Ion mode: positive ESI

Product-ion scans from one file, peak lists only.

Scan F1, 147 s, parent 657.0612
# ++++, >50%
361.022
# +++, 20-50%
379.032,421.026
# ++, 5-20%
343.013

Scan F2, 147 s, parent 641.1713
# ++++, >50%
641.171

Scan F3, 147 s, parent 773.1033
# ++++, >50%
379.070,418.077,663.153
# +++, 20-50%
333.060,660.145,773.104
# ++, 5-20%
380.071,387.056,419.077,661.148,664.156,725.123
# +, <5%
334.062,665.157

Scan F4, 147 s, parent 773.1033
# ++++, >50%
423.003,549.031
# +++, 20-50%
404.990,695.087

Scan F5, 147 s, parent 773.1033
# ++++, >50%
404.991,549.033
# +++, 20-50%
422.998,695.089

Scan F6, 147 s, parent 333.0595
# ++++, >50%
333.060
# ++, 5-20%
314.027,326.554

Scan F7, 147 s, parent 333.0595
# ++++, >50%
333.061
# ++, 5-20%
318.038

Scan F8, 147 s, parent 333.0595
# ++++, >50%
333.060
# +++, 20-50%
92.030

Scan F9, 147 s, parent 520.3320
# ++++, >50%
520.332
# +++, 20-50%
503.305

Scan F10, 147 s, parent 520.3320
# ++++, >50%
89.060

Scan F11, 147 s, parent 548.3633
# ++++, >50%
548.361

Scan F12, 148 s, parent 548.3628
# ++++, >50%
520.332,548.363

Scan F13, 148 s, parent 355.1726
# ++++, >50%
176.009,240.987,256.959,301.957,319.001
# +++, 20-50%
219.972,273.962
# ++, 5-20%
177.006,191.977,204.000,219.010,221.005,223.943,242.983,247.005,282.014,287.053,302.960

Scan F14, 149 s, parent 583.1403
# ++++, >50%
583.141
# +++, 20-50%
531.097,569.096,570.104
# ++, 5-20%
530.089,532.099,571.106

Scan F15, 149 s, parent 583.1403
# ++++, >50%
147.044
# +++, 20-50%
85.029,92.028,377.019,471.108,480.108
# ++, 5-20%
303.050,395.028,544.130

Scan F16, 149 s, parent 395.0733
# ++++, >50%
79.022
# +++, 20-50%
287.055,361.021
# ++, 5-20%
356.068

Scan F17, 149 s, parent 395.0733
# ++++, >50%
79.022,287.055
# +++, 20-50%
361.021
# ++, 5-20%
92.026,356.066

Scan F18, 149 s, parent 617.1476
# ++++, >50%
617.150

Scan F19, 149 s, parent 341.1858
# ++++, >50%
341.186
# +, <5%
341.143,341.152,341.229

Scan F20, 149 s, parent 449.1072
# ++++, >50%
449.107
# +, <5%
353.157

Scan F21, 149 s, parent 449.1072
# ++++, >50%
287.055
# ++, 5-20%
449.106

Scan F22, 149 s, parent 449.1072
# ++++, >50%
287.055

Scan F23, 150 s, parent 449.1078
# ++++, >50%
287.055
# ++, 5-20%
449.109

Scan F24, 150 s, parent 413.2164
# ++++, >50%
358.092,413.217

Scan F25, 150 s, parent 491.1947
# ++++, >50%
491.195
# +++, 20-50%
246.058,285.064,341.139,343.089,345.118,367.101,435.164,435.199
# ++, 5-20%
215.143,304.082,312.068,368.103,430.243

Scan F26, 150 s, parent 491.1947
# ++++, >50%
79.022
# ++, 5-20%
92.028,377.161

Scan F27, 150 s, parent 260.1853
# ++++, >50%
260.185

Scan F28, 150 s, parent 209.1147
# ++++, >50%
209.115
# +++, 20-50%
191.057

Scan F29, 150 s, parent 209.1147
# ++++, >50%
209.115
# +++, 20-50%
92.027,185.964
# ++, 5-20%
79.022,167.954

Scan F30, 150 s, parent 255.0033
# ++++, >50%
235.057
# ++, 5-20%
236.054,243.043
# +, <5%
241.068,255.003

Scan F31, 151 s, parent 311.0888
# ++++, >50%
311.089
# +++, 20-50%
271.085,272.082
# ++, 5-20%
201.127
# +, <5%
273.083

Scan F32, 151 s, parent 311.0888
# ++++, >50%
79.022,272.082
# ++, 5-20%
92.027,98.975,116.986,149.096,158.025,158.996,161.096,176.989,177.007,195.000,203.143,227.975,233.075,242.079,281.087,293.097

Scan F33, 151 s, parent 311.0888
# ++++, >50%
79.022,272.082
# +++, 20-50%
98.975,149.096
# ++, 5-20%
92.030,116.986,158.997,177.007,233.075

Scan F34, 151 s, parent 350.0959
# ++++, >50%
311.089,350.096
# +++, 20-50%
271.085,272.082
# ++, 5-20%
201.127,229.122,312.088
# +, <5%
310.093

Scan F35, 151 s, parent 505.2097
# ++++, >50%
311.089,347.188,350.096,505.210
# +++, 20-50%
271.085
# ++, 5-20%
272.082,312.088,348.192,351.096
# +, <5%
201.127,310.093

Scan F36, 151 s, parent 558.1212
# ++++, >50%
558.121
# ++, 5-20%
219.138,556.125

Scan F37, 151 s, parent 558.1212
# ++++, >50%
480.107
# +++, 20-50%
191.953,378.076
# ++, 5-20%
311.996

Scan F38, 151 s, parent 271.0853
# ++++, >50%
271.085

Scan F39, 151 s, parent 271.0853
# ++++, >50%
79.022
# +++, 20-50%
116.005,146.007
# ++, 5-20%
125.010,137.001,152.989,171.077,184.066,193.073,201.079,212.992,214.067

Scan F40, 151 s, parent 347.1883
# ++++, >50%
311.089,347.188
# +++, 20-50%
271.085,272.082,314.232
# ++, 5-20%
286.201,312.088,315.236
# +, <5%
310.093

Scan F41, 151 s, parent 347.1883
# ++++, >50%
79.022
# ++, 5-20%
233.153
# +, <5%
159.117

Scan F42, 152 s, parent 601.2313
# ++++, >50%
331.154,540.244
# +++, 20-50%
320.093,332.157,359.100,545.199,601.232
# ++, 5-20%
360.100,367.085,398.107,541.247,546.202
# +, <5%
328.079,439.178,542.250

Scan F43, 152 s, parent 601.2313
# ++++, >50%
79.022,151.076,331.154
# +++, 20-50%
92.029,287.127

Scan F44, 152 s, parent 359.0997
# ++++, >50%
320.093,359.100

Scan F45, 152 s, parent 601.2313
# ++++, >50%
359.100,545.199,601.231

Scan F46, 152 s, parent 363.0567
# ++++, >50%
363.057

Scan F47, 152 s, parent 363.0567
# ++++, >50%
79.022
# ++, 5-20%
92.029,191.034,287.026,324.050,333.055

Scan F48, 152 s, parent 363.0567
# ++++, >50%
79.022
# ++, 5-20%
191.034,202.013,227.023,287.026,324.049,333.057,357.028

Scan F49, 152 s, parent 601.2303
# ++++, >50%
79.022,331.153
# +++, 20-50%
137.060,151.075,189.092,287.127
# ++, 5-20%
313.143

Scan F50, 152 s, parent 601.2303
# ++++, >50%
79.022,331.154

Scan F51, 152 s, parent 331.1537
# ++++, >50%
151.075

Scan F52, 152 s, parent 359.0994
# ++++, >50%
266.080,281.086
# +++, 20-50%
137.060,219.017,237.028,290.091,320.091
# ++, 5-20%
92.025,98.975,116.986,151.076,243.060,275.085

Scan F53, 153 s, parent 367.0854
# ++++, >50%
331.154
# +++, 20-50%
320.093,332.157,359.100
# ++, 5-20%
360.100,367.085
# +, <5%
328.079

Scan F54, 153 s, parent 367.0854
# ++++, >50%
79.022
# +++, 20-50%
294.993
# ++, 5-20%
137.060,331.154

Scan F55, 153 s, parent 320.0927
# ++++, >50%
320.093
# ++, 5-20%
283.154,301.599

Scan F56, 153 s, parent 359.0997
# ++++, >50%
320.093,359.100
# ++, 5-20%
328.079
# +, <5%
283.154,351.111

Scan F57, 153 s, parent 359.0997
# ++++, >50%
266.081,281.085

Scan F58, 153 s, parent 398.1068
# ++++, >50%
331.154
# +++, 20-50%
320.093,332.157,359.100
# ++, 5-20%
360.100,367.085,398.107
# +, <5%
328.079

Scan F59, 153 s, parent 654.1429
# ++++, >50%
92.027,546.117
# +++, 20-50%
191.954,354.054,402.079,480.088,492.092

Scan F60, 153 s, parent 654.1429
# ++++, >50%
402.076,492.090,546.115
# +++, 20-50%
191.954,354.055

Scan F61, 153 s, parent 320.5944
# ++++, >50%
320.594
# +++, 20-50%
301.599

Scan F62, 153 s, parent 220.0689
# ++++, >50%
79.022,134.956,150.951,152.967,196.956
# +++, 20-50%
168.962,178.946
# ++, 5-20%
61.011,72.938,90.948,92.026,98.975,159.007,177.007
# +, <5%
116.986,158.996,160.009,217.075

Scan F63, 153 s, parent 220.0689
# ++++, >50%
134.956,150.951,152.967,168.962,196.956
# +++, 20-50%
79.022,178.946
# ++, 5-20%
61.011,90.948,98.975,159.007,160.009,177.007
# +, <5%
72.938,116.986

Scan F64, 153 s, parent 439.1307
# ++++, >50%
259.085,379.127
# +++, 20-50%
92.026,98.975,158.996,177.007,277.096,301.096,361.116

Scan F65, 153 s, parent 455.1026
# ++++, >50%
340.196
# +++, 20-50%
220.069,259.076,401.184,439.131,455.103
# ++, 5-20%
341.200,402.143
# +, <5%
260.075,402.186,440.134

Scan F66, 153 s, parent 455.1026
# ++++, >50%
234.990,277.000,377.089
# ++, 5-20%
158.974,174.969,176.984,186.969,192.979,210.969,216.979,317.069,455.100

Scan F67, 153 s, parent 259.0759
# ++++, >50%
220.069,259.076
# +, <5%
221.068,222.066

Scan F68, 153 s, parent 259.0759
# ++++, >50%
79.022
# ++, 5-20%
98.975,116.986,158.996,177.007,180.984
# +, <5%
84.960,162.973

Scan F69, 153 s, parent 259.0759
# ++++, >50%
79.022
# +++, 20-50%
180.984
# ++, 5-20%
84.960,98.975,116.986,158.996,177.007,196.956,198.953
# +, <5%
162.973

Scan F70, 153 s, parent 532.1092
# ++++, >50%
340.196,345.152
# +++, 20-50%
220.069,259.076,401.184,439.131,455.103,532.109
# ++, 5-20%
341.200,346.155,402.143,454.095,456.107,517.144,523.162
# +, <5%
260.075,440.134,457.103

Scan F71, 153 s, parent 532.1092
# ++++, >50%
191.954,209.964,376.081
# +++, 20-50%
251.993,293.983,311.996,454.095
# ++, 5-20%
92.028,131.950,161.962,187.976,204.961,215.972,233.982,274.050,275.994

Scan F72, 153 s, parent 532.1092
# ++++, >50%
191.954,454.096
# +++, 20-50%
92.027,209.964,251.993,311.996,376.081

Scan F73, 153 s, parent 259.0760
# ++++, >50%
84.960,180.985
# +++, 20-50%
79.022,152.951,162.974,196.957,198.953,198.995
# ++, 5-20%
92.030,134.956,136.952,150.952,152.967,154.964,168.963,170.961,178.947,180.943

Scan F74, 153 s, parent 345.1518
# ++++, >50%
345.152
